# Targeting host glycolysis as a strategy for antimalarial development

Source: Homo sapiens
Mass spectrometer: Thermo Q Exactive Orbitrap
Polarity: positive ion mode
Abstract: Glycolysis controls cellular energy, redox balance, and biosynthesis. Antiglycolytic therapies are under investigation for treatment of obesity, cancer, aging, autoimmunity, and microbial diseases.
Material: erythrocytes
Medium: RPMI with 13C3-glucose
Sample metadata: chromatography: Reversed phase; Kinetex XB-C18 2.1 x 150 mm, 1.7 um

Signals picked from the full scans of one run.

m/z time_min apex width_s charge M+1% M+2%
162.055 0.05 4.8e4 4 - - -
215.139 0.11 5.0e4 4 - - -
69.034 0.12 4.8e4 5 - - -
155.118 0.13 5.2e4 5 - - -
118.032 0.13 4.7e4 5 - - -
203.139 0.14 5.3e4 3 - - -
273.167 0.16 5.4e4 6 - - -
165.983 0.17 5.2e4 8 - - -
159.102 0.17 5.1e4 13 - - -
158.096 0.17 5.1e4 7 - - -
371.315 0.17 4.4e4 4 - - -
150.091 0.18 5.1e4 10 - - -
169.061 0.19 5.5e4 12 - - -
211.206 0.20 5.5e4 12 - - -
180.102 0.20 4.7e4 4 - - -
103.059 0.23 5.8e4 21 - - -
156.077 0.23 5.5e4 26 - - -
211.940 0.23 5.5e4 9 - - -
117.070 0.27 4.3e4 5 - - -
131.123 0.28 6.5e4 16 - - -
74.063 0.30 8.5e4 6 - - -
79.015 0.30 7.8e4 25 - - -
195.949 0.30 5.6e4 9 - - -
100.113 0.31 5.5e4 12 - - -
101.097 0.31 5.4e4 5 - - -
199.108 0.33 4.7e4 6 - - -
174.132 0.34 5.1e4 8 - - -
130.131 0.35 6.2e4 54 - - -
177.957 0.36 7.1e4 9 - - -
125.964 0.36 6.4e4 15 - - -
82.538 0.36 6.3e4 8 - - -
155.118 0.36 4.9e4 4 - - -
149.961 0.36 4.8e4 4 - - -
150.091 0.36 4.5e4 3 - - -
118.943 0.40 1.2e5 52 - - -
304.248 0.40 8.8e4 54 - - -
129.055 0.40 8.8e4 44 - - -
74.063 0.40 8.5e4 5 - - -
128.019 0.40 6.4e4 7 - - -
229.907 0.40 5.7e4 4 - - -
101.035 0.40 5.7e4 9 - - -
183.076 0.40 5.4e4 5 - - -
162.055 0.40 5.3e4 3 - - -
118.968 0.40 4.8e4 4 - - -
75.058 0.42 7.1e4 28 - - -
169.061 0.43 6.0e4 32 - - -
131.123 0.44 5.5e4 6 - - -
131.534 0.45 9.4e4 7 - - -
157.989 0.45 5.3e4 7 - - -
139.963 0.46 6.8e4 4 - - -
79.055 0.46 6.6e4 9 - - -
133.105 0.48 5.3e4 13 - - -
120.048 0.48 5.2e4 4 - - -
174.132 0.48 4.8e4 6 - - -
236.957 0.49 5.8e4 6 - - -
227.983 0.49 5.4e4 7 - - -
155.118 0.52 5.4e4 13 - - -
101.097 0.52 5.3e4 9 - - -
100.113 0.52 5.2e4 11 - - -
233.078 0.53 1.9e5 37 - - -
177.957 0.53 9.9e4 17 - - -
215.125 0.53 9.2e4 47 - - -
100.080 0.53 7.4e4 37 - - -
142.097 0.53 6.6e4 31 - - -
142.050 0.53 6.5e4 16 - - -
329.005 0.53 6.5e4 8 - - -
201.008 0.53 6.4e4 5 - - -
172.133 0.53 6.3e4 23 - - -
284.961 0.53 6.0e4 29 - - -
327.008 0.53 5.7e4 16 - - -
103.059 0.53 5.7e4 9 - - -
247.144 0.53 5.7e4 6 - - -
134.973 0.53 5.2e4 9 - - -
462.146 0.53 5.0e4 5 - - -
150.091 0.54 4.8e4 7 - - -
120.045 0.56 6.5e4 33 - - -
90.508 0.60 5.9e4 16 - - -
111.040 0.61 1.5e5 5 - - -
131.534 0.61 8.6e4 7 - - -
190.050 0.61 7.3e4 23 - - -
149.091 0.61 5.7e4 7 - - -
153.102 0.62 4.4e4 5 - - -
167.056 0.63 5.6e4 10 - - -
100.073 0.64 4.7e4 5 - - -
261.110 0.65 1.1e5 40 - - -
86.033 0.65 5.5e4 24 - - -
157.974 0.65 4.8e4 6 - - -
131.123 0.66 6.6e4 7 - - -
97.077 0.66 6.0e4 30 - - -
151.087 0.66 5.0e4 8 - - -
266.232 0.67 8.9e4 56 - - -
249.243 0.67 8.5e4 15 - - -
227.983 0.67 6.3e4 7 - - -
162.055 0.67 5.7e4 7 - - -
101.035 0.67 5.4e4 7 - - -
151.061 0.67 5.3e4 15 - - -
69.034 0.67 5.2e4 6 - - -
284.961 0.70 5.7e4 10 - - -
371.315 0.70 5.3e4 7 - - -
87.005 0.71 6.5e4 12 - - -
